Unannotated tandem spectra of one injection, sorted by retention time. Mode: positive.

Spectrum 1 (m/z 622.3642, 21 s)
112.8959,100; 114.8941,63; 268.8307,98; 270.8269,55; 292.8722,96; 294.8734,60; 442.7444,29; 458.6833,30;
514.5561,34; 516.5605,24; 524.7407,99; 540.1211,28; 590.1201,30; 605.3350,63

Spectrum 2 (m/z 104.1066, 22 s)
58.0650,21; 59.0720,2; 60.0807,28; 104.1041,100

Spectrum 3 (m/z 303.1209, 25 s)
94.9304,1; 122.9234,2; 136.9401,6; 138.9380,25; 159.0428,3; 204.9737,1; 207.0646,8; 218.9435,2;
220.9402,11; 243.0060,1; 258.9347,2; 275.1271,1; 285.1093,1; 303.1200,100

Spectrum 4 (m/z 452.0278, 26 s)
332.0598,8; 354.0504,34; 370.0226,100; 392.0470,1; 392.0795,2; 396.1038,1; 399.2841,2; 417.3073,1;
452.0249,48

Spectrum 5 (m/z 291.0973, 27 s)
95.0875,1; 109.1004,1; 111.1185,1; 143.0786,2; 165.0891,1; 203.1481,1; 209.0188,1; 209.1069,1;
245.1779,1; 249.1185,1; 249.1363,1; 250.1075,1; 273.1899,1; 291.0987,100

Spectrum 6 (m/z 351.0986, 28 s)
197.1245,2; 253.1283,3; 269.0750,3; 269.1297,3; 283.0543,2; 291.0430,3; 291.0737,3; 307.0583,2;
333.1440,2; 333.1683,4; 333.2187,2; 333.2290,2; 334.1366,3; 351.0998,100

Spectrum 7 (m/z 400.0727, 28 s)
88.1138,15; 161.1323,4; 219.1850,3; 231.0802,7; 301.9561,3; 336.1118,4; 340.0916,5; 347.2628,4;
364.9552,4; 365.1582,6; 365.1803,4; 365.2466,4; 383.2421,3; 400.0744,100

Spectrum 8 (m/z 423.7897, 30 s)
176.8781,23; 326.2009,32; 364.0594,100; 389.2717,69; 407.1524,70

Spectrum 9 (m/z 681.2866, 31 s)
294.1128,13; 295.1180,11; 409.1559,5; 409.1761,2; 425.1364,43; 426.1405,5; 427.1373,4; 437.1963,20;
453.1672,100; 454.1701,26; 455.1652,4; 621.1047,3; 621.1975,4; 649.2462,3

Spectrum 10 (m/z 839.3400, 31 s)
425.1353,47; 453.1658,100; 839.3365,12

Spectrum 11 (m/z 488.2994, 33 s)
74.0984,21; 100.1135,1; 102.1286,11; 119.0882,2; 415.2132,3; 417.0208,1; 453.3572,1; 471.3397,1;
486.7415,1; 488.3005,100

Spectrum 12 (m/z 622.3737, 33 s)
105.0680,4; 208.1024,4; 208.1424,5; 208.1781,9; 219.1746,44; 337.1179,2; 387.1779,13; 404.1966,4;
415.2271,3; 437.1884,8; 437.2066,3; 453.1723,4; 587.4357,2; 622.3727,100

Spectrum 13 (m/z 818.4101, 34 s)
105.0707,2; 119.0860,11; 135.0807,3; 267.1226,2; 281.1384,6; 295.1174,2; 387.1800,29; 397.1983,2;
404.2064,17; 415.2107,100; 432.2370,47; 818.4080,23

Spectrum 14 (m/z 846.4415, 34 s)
119.0859,15; 133.0654,1; 135.0810,7; 147.0655,1; 277.1079,1; 281.1385,16; 295.1178,6; 397.2010,6;
413.8927,2; 415.2096,100; 430.8655,1; 432.2358,52; 846.4359,19

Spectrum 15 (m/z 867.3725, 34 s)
451.7279,3; 453.1659,100; 454.0568,1; 454.2492,2; 454.3931,1; 454.8815,15; 867.3673,14

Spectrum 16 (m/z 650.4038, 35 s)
119.0858,5; 219.1743,51; 235.1796,9; 236.1302,2; 236.1831,4; 281.1407,2; 387.1826,2; 415.2093,25;
432.2376,8; 437.2001,4; 453.1577,2; 453.1784,2; 454.1660,4; 650.4010,100

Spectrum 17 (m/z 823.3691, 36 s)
409.1613,23; 437.1928,100; 453.1668,3; 823.3633,32

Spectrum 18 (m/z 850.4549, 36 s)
119.0854,14; 120.0891,9; 282.1432,5; 415.2100,33; 416.2142,66; 417.2173,92; 418.2193,65; 419.2224,24;
432.2395,14; 433.2401,40; 434.2430,49; 435.2460,42; 436.2491,17; 850.4489,100

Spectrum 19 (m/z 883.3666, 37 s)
437.1942,22; 453.1668,100; 455.1677,2; 469.1602,24; 469.2203,16; 823.3505,1; 883.3688,23

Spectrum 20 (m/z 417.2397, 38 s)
91.0561,2; 107.0861,3; 117.0698,2; 119.0854,100; 120.0889,68; 121.0917,17; 133.0654,2; 135.0793,9;
136.0834,6; 137.0860,3; 282.1398,2; 283.1407,4; 297.1247,2; 399.2086,2

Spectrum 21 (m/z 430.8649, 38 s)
111.0466,4; 119.0847,10; 120.0865,5; 133.0639,100; 135.0850,6; 279.1197,30; 297.1324,95; 367.2984,4;
395.2861,11; 413.2017,6; 413.3164,7; 414.1832,6; 414.1998,14; 415.2065,9

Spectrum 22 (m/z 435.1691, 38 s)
119.0852,24; 120.0888,24; 121.0915,9; 135.0798,9; 136.0835,8; 137.0861,4; 165.0296,3; 183.0406,4;
229.0018,8; 283.1422,4; 284.1481,4; 417.2170,5; 418.2190,100; 435.1668,18

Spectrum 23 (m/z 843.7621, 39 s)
415.2003,12; 415.2153,4; 416.2167,4; 428.2960,10; 429.2371,1; 429.2898,4; 429.3073,15; 453.1666,100;
454.1527,5; 456.1578,5; 456.1702,3; 456.1855,7; 457.1715,7; 575.2834,4

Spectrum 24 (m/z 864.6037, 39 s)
119.0854,12; 297.1384,9; 415.2106,100; 416.2112,58; 417.2167,36; 431.2056,15; 432.2029,13; 432.2344,41;
433.2393,27; 449.2406,16; 450.1843,9; 450.2513,12; 453.1620,21; 864.6127,31

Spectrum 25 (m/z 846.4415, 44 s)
119.0861,12; 135.0810,5; 281.1390,13; 295.1181,4; 397.2013,4; 413.8911,1; 415.2101,100; 432.2369,35;
846.4383,13

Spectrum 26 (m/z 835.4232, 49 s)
287.1461,2; 419.1810,2; 420.1860,2; 420.2125,2; 421.1692,1; 421.2185,100; 437.1931,24; 835.4161,58

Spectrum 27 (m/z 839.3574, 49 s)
408.1698,1; 415.2082,2; 416.2078,2; 423.1572,5; 424.1605,8; 425.1435,74; 425.3283,1; 435.1450,1;
437.1935,2; 451.7197,1; 453.1664,100; 454.1712,12; 455.1691,20; 839.3551,49

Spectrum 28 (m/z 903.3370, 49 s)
355.0623,2; 412.1764,1; 437.1998,4; 453.1556,19; 455.1673,1; 488.2639,2; 488.3158,1; 489.1356,45;
489.1857,1; 489.2761,3; 489.2963,2; 489.3544,16; 867.3625,43; 903.3376,100

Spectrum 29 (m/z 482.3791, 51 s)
279.2317,7; 283.1733,8; 315.2296,7; 331.2633,5; 383.3308,5; 387.3270,11; 401.3434,22; 411.3271,33;
419.3491,9; 422.2220,26; 429.3358,69; 447.3460,100; 465.3547,86; 482.3774,69

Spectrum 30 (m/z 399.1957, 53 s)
83.0509,5; 119.0860,33; 157.1023,4; 175.0156,8; 199.0744,7; 227.0476,13; 235.1484,4; 279.1224,3;
287.0660,19; 299.1628,7; 299.1753,3; 338.9672,8; 343.1289,100; 399.1938,83

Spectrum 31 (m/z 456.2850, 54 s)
88.1122,27; 119.0848,6; 156.1369,7; 251.2016,4; 261.1126,5; 263.1262,4; 303.2180,4; 375.3227,11;
385.3141,21; 403.3252,30; 421.3346,45; 439.2412,7; 439.3426,34; 456.2866,100

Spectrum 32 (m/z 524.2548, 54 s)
165.0310,1; 175.0154,2; 331.1299,12; 339.0405,2; 369.1804,1; 377.0933,5; 387.1942,7; 395.1028,23;
433.1535,8; 451.1649,100; 507.2295,8; 524.2536,17

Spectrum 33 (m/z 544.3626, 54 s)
88.1142,12; 130.0915,1; 184.0711,3; 185.0752,1; 228.2720,1; 256.3017,24; 438.1873,3; 471.1200,1;
484.1266,2; 484.1670,1; 509.3863,2; 527.2676,2; 527.4044,5; 544.3615,100

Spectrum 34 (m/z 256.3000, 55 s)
57.0732,6; 58.0680,3; 60.0836,10; 71.0875,4; 85.1025,2; 256.3001,100

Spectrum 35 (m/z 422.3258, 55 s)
85.0319,2; 119.0293,1; 175.0159,11; 227.0509,2; 231.0793,3; 256.3116,2; 287.1486,2; 293.0295,15;
315.0120,2; 347.9951,2; 349.0950,94; 405.1594,100; 405.3034,4; 422.3254,34

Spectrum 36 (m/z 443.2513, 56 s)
59.0630,24; 59.0721,4; 107.0806,5; 119.0851,20; 147.1160,17; 328.2930,6; 383.3132,5; 389.3397,63;
390.3181,10; 407.3476,29; 408.3224,4; 425.3459,4; 425.3640,12; 443.2534,100

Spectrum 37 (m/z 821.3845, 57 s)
256.2999,2; 407.1342,3; 407.1841,100; 423.1651,3; 437.1955,72; 453.1502,6; 453.1740,5; 761.2715,2

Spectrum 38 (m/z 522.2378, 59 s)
105.0711,5; 119.0477,2; 256.2993,2; 260.9916,4; 265.1080,3; 337.0223,10; 385.1693,4; 393.0867,36;
437.1909,5; 449.1472,100; 466.1758,1; 479.2021,2; 505.2206,33; 522.2421,29

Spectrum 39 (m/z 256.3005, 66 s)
57.0734,6; 58.0685,3; 60.0838,9; 71.0878,3; 85.1029,2; 256.2997,100

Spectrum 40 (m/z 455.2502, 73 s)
59.0636,31; 119.0867,12; 133.0658,3; 187.1046,2; 228.2303,9; 257.3011,3; 377.3441,3; 395.3544,6;
397.1955,3; 401.3480,5; 419.3495,6; 437.3477,4; 438.3471,4; 455.2516,100

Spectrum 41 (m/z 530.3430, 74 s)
88.1132,29; 179.1412,2; 245.2197,2; 245.2303,2; 263.2383,5; 279.2341,2; 281.2473,30; 299.2583,7;
317.2682,14; 389.2663,9; 470.1595,2; 495.4056,4; 513.4136,9; 530.3433,100

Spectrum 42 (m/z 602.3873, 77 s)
104.1077,2; 184.0729,8; 526.3286,5; 542.3171,3; 544.3386,100; 602.3883,16

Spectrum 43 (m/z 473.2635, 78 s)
59.0636,17; 119.0855,3; 120.0877,1; 264.1313,1; 396.3502,1; 397.2011,1; 402.3431,1; 420.3640,1;
438.3591,1; 455.3628,1; 456.2472,10; 456.3771,2; 473.2639,100

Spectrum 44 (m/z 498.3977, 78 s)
89.0612,5; 133.0851,11; 177.1128,5; 184.0733,14; 185.0756,6; 186.0792,5; 221.1394,2; 283.1747,2;
327.2013,34; 372.9752,2; 463.3695,3; 480.3373,2; 481.3743,21; 498.3976,100

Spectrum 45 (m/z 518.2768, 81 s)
86.0978,3; 88.1140,11; 146.9823,24; 257.2461,3; 313.2732,38; 335.2561,2; 455.1913,2; 459.2479,100

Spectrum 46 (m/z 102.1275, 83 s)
57.0742,1; 58.0692,2; 60.0478,49; 60.0845,30; 74.1004,2; 84.0839,1; 102.1294,100

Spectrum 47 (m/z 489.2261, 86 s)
59.0640,16; 105.0725,8; 119.0880,5; 120.0883,3; 209.1132,3; 293.0890,3; 303.2330,6; 369.1707,4;
383.1473,3; 416.2104,4; 454.3775,7; 471.3461,3; 472.2821,9; 489.2258,100

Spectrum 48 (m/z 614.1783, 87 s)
267.1643,1; 426.2179,1; 429.2354,2; 496.1722,2; 496.3452,1; 497.3346,2; 537.3344,3; 554.3854,3;
555.1410,1; 555.1652,11; 561.4670,1; 579.5112,1; 597.4504,2; 614.1786,100

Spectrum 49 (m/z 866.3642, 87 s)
329.1573,1; 403.2346,4; 420.2641,1; 464.2350,1; 498.1585,1; 518.3199,2; 521.1392,4; 579.1438,2;
594.1678,11; 636.1358,1; 638.1550,75; 656.1705,6; 656.2026,1; 866.3638,100

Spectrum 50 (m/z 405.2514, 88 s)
129.0189,73; 130.0219,36; 131.0228,35; 139.0030,50; 157.0140,28; 185.0804,69; 186.0850,61; 187.0868,62;
260.1578,34; 261.1582,42; 275.1029,35; 330.1631,28; 331.1668,100; 363.2258,48

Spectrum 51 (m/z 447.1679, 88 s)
223.0487,5; 259.0196,5; 267.1631,100; 271.2050,2; 285.1693,3; 327.1855,39; 327.2183,10; 335.0426,4;
387.2342,11; 387.2656,4; 391.1126,4; 411.3466,6; 429.3348,10; 447.1705,79

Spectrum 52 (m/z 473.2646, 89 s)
59.0628,18; 88.1164,1; 396.3459,1; 413.2691,2; 420.3407,1; 456.2340,2; 456.3754,2; 471.7507,1;
473.2649,100

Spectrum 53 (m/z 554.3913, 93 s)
104.1081,2; 184.0737,12; 478.3288,8; 496.3401,100; 554.3928,15

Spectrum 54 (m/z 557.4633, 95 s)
89.0614,15; 133.0867,31; 134.0902,9; 177.1124,16; 178.1157,7; 221.1393,4; 284.1795,4; 328.2051,4;
371.2286,78; 372.2320,100; 499.3484,10; 504.4131,11; 522.4247,40; 540.4237,39

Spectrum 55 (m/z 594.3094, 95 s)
104.1078,4; 162.9471,2; 184.0738,5; 236.9864,1; 256.2997,1; 295.1974,1; 419.1865,3; 431.1874,3;
475.2133,3; 478.2606,7; 496.3462,1; 534.2866,10; 535.2297,1; 594.3087,100

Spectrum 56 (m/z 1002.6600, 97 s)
104.1069,1; 459.2516,2; 496.3369,7; 497.3469,1; 518.3171,11; 519.3219,1; 522.3538,1; 534.2885,6;
616.1595,2; 616.1904,1; 991.6254,2; 991.6695,13; 991.7203,1; 1002.6534,100

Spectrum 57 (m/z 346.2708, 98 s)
88.1151,8; 98.9848,51; 115.1218,8; 174.1413,6; 174.9936,33; 176.9937,7; 214.0509,11; 250.9964,37;
252.9967,31; 284.0276,6; 286.1748,6; 302.0253,9; 329.0057,100; 329.0845,16

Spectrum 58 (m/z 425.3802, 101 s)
89.0611,16; 90.0652,4; 133.0860,25; 134.0894,11; 151.0963,3; 177.1114,6; 178.1130,4; 195.1235,4;
196.1256,2; 239.1485,100; 240.1528,80; 365.1943,2; 408.2569,3; 408.3402,86

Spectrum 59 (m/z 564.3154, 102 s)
88.1135,30; 119.0864,3; 133.0632,2; 229.0022,2; 279.1236,2; 339.2517,9; 340.2544,10; 413.1954,7;
435.1734,5; 477.2155,4; 529.4296,2; 547.2667,9; 547.4281,2; 564.3189,100

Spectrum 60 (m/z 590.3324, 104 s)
88.1127,4; 100.1122,4; 165.0304,3; 183.0414,7; 184.0720,3; 229.0023,19; 379.1044,9; 417.1556,2;
435.1674,92; 477.0545,2; 491.2306,47; 510.4229,3; 555.4490,3; 590.3378,100

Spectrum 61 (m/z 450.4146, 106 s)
59.0635,2; 88.1136,60; 319.1886,2; 363.2528,1; 377.0970,3; 414.3394,4; 415.2935,1; 415.3450,2;
432.3382,1; 432.3620,2; 433.1524,11; 433.1768,2; 433.3242,3; 450.4141,100

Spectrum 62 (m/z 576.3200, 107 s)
100.1124,8; 165.0276,6; 183.0451,6; 229.0021,18; 379.1114,9; 435.1693,48; 477.2137,51; 518.3102,6;
520.3374,21; 541.3720,4; 558.4628,8; 559.2787,15; 559.3956,8; 576.3171,100

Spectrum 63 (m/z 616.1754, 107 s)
416.2570,1; 417.2603,2; 498.1461,1; 557.1616,10; 616.1755,100

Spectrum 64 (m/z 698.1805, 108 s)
184.0727,1; 284.3328,1; 498.1462,2; 521.1391,13; 535.1584,1; 550.1786,1; 579.1399,1; 594.1688,16;
612.1752,1; 638.1578,100; 656.1623,9; 698.1746,64

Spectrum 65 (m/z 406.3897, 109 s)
88.1131,100; 167.0497,1; 223.0660,1; 281.0518,18; 303.2262,3; 305.1203,3; 305.2202,3; 323.1833,11;
346.0172,4; 365.1475,13; 365.1829,1; 389.1109,6; 389.3181,2; 406.3913,57

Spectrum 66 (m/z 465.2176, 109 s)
119.0865,7; 197.0749,10; 220.1256,31; 223.1538,13; 225.0700,7; 235.1485,100; 237.1634,21; 259.0127,4;
281.1109,12; 299.1186,8; 313.1362,11; 331.1452,51; 448.3492,11; 465.2177,42

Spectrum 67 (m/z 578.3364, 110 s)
88.1138,29; 229.0035,1; 298.2784,1; 331.1431,1; 393.0839,1; 435.1698,7; 449.1444,1; 457.1944,1;
491.2328,2; 533.2864,1; 560.4554,1; 560.4812,1; 561.2777,1; 578.3362,100

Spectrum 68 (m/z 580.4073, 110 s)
88.1136,2; 104.1081,2; 184.0737,19; 504.3445,6; 522.3544,100; 545.4189,2; 563.4297,1

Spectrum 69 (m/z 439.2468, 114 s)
107.0851,3; 133.0645,4; 135.0801,7; 159.1174,3; 161.1341,2; 207.1024,5; 263.1292,6; 319.1945,100;
320.1938,3; 379.2178,15; 394.3648,3; 421.2863,2; 422.3548,4; 439.2452,75

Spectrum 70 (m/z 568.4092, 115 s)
104.1077,2; 184.0728,11; 492.3443,7; 510.3541,100; 568.4057,18

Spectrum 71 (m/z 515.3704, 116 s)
100.1143,5; 101.1115,2; 104.1070,5; 237.1429,4; 273.1801,2; 416.2178,5; 434.4047,5; 441.1801,2;
444.4129,2; 456.2898,19; 457.1316,2; 458.1497,13; 459.1598,46; 515.3643,100

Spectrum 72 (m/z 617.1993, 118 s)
473.2642,28; 499.1541,10; 532.3347,74; 544.1522,8; 558.1641,100

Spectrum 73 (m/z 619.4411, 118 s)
88.1134,30; 89.1163,5; 531.2595,1; 532.2822,3; 534.3486,1; 559.3705,1; 617.3928,1; 617.4766,1;
619.4343,100

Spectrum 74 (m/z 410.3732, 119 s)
59.0630,35; 149.0264,3; 196.1019,3; 206.1216,4; 252.1683,3; 280.1989,3; 294.2180,3; 369.2137,3;
375.2464,5; 375.3272,3; 392.3249,3; 393.2913,3; 393.3171,6; 410.3730,100

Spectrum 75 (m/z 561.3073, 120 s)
59.0640,10; 244.9997,2; 355.0891,1; 355.1117,1; 377.0943,1; 393.0851,1; 501.0629,2; 526.4523,1;
532.3254,3; 532.3445,2; 543.4759,1; 561.3095,100

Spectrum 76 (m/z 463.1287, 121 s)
149.0452,24; 207.0338,39; 223.0639,88; 265.0236,10; 266.9977,15; 281.0522,100; 297.0822,60; 341.0174,16;
355.0694,23; 359.2125,17; 371.1017,47; 429.0848,16; 446.1070,6; 463.1317,43

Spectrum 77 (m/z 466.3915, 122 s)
133.0999,4; 189.1645,5; 239.1484,14; 279.2336,30; 305.2433,4; 307.2417,5; 319.2682,4; 385.3366,6;
389.3463,11; 395.3347,6; 403.3579,100; 413.3391,61; 431.3491,92; 449.3622,69

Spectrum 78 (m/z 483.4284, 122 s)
89.0604,21; 90.0644,4; 133.0855,30; 134.0892,9; 177.1115,16; 178.1148,8; 195.1223,4; 239.1472,4;
240.1518,3; 283.1748,100; 284.1783,93; 466.1298,2; 466.3810,66; 481.8668,2

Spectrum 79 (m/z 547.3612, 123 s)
59.0629,24; 119.0875,2; 146.9828,1; 323.2783,3; 342.3130,2; 443.3281,2; 487.3117,4; 488.2796,5;
529.4229,3; 531.2701,3; 545.5176,1; 547.3554,100

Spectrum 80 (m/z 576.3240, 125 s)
88.1135,41; 119.0864,22; 133.0652,5; 235.1483,2; 243.1032,1; 261.1124,1; 263.1289,9; 307.1182,3;
397.2008,9; 411.1804,5; 433.1567,1; 531.2750,56; 574.4888,1; 576.3253,100

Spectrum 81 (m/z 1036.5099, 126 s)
119.0860,3; 133.0648,1; 263.1279,2; 307.1205,2; 397.2008,6; 411.1801,3; 489.2202,1; 531.2742,100;
548.3007,46; 1036.5082,35

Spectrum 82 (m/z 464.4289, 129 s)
88.1137,85; 171.1376,59; 223.0633,3; 223.1733,3; 292.3008,39; 305.2097,4; 310.3125,32; 390.2798,11;
401.3392,8; 411.3211,7; 429.3312,10; 446.3068,24; 447.3439,19; 464.4307,100

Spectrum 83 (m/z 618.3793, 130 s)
88.1136,51; 119.0865,1; 397.2014,1; 531.2738,3; 558.4386,1; 559.1646,1; 616.4048,1; 618.3770,100

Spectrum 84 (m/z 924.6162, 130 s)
195.1221,30; 377.3248,68; 394.3521,100; 531.2663,3; 531.2924,2; 546.3506,3; 553.2634,2; 554.2617,3;
570.2235,2; 668.1578,3; 864.5829,3; 864.6121,2; 866.5951,2; 924.6082,28

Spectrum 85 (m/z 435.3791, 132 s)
59.0636,100; 135.0232,14; 165.0318,33; 183.0436,24; 229.0021,75; 279.2143,13; 289.2439,14; 295.1931,19;
352.1988,28; 377.2078,23; 379.1044,26; 389.3451,14; 399.3266,19; 417.3362,42

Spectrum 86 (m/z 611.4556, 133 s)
184.0740,3; 279.2328,2; 280.2366,3; 295.1942,98; 313.2021,3; 355.2148,4; 404.3625,1; 524.3707,17;
551.4335,100; 553.2527,4; 558.4611,5; 576.4681,10; 593.4793,1; 594.4786,8

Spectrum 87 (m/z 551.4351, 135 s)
119.0859,9; 120.0893,4; 133.0638,2; 184.0749,4; 237.1647,3; 238.1682,4; 295.1954,96; 309.1310,3;
310.1313,2; 313.2071,3; 414.1967,3; 507.3625,3; 534.2900,44; 551.4335,100

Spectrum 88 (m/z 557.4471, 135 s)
119.0863,2; 301.2115,95; 372.2274,3; 428.7529,2; 429.2632,4; 437.2061,4; 487.1699,3; 497.2952,2;
499.2787,3; 539.4451,2; 540.1781,2; 540.3353,3; 540.4169,4; 557.4475,100

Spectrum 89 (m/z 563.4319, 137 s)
104.1074,8; 283.1885,6; 339.2529,9; 503.2571,7; 504.2586,44; 546.3260,4; 563.4253,100

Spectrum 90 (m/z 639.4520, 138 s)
311.2542,3; 331.1390,3; 353.1924,2; 377.0937,4; 433.1361,4; 433.1572,3; 487.2892,3; 524.3674,14;
546.3441,3; 546.3642,3; 579.3948,2; 583.2594,4; 622.3177,35; 639.4593,100

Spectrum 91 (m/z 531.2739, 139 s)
117.0702,1; 119.0856,41; 133.0647,9; 235.1469,3; 243.0992,1; 261.1119,1; 263.1286,6; 279.1250,2;
307.1181,4; 397.2025,8; 411.1795,8; 471.2976,1; 472.3101,7; 531.2744,100

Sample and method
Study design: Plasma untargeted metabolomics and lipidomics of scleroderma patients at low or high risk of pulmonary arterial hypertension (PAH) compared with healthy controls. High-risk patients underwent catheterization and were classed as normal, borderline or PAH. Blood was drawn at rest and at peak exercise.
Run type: pooled QC
Method: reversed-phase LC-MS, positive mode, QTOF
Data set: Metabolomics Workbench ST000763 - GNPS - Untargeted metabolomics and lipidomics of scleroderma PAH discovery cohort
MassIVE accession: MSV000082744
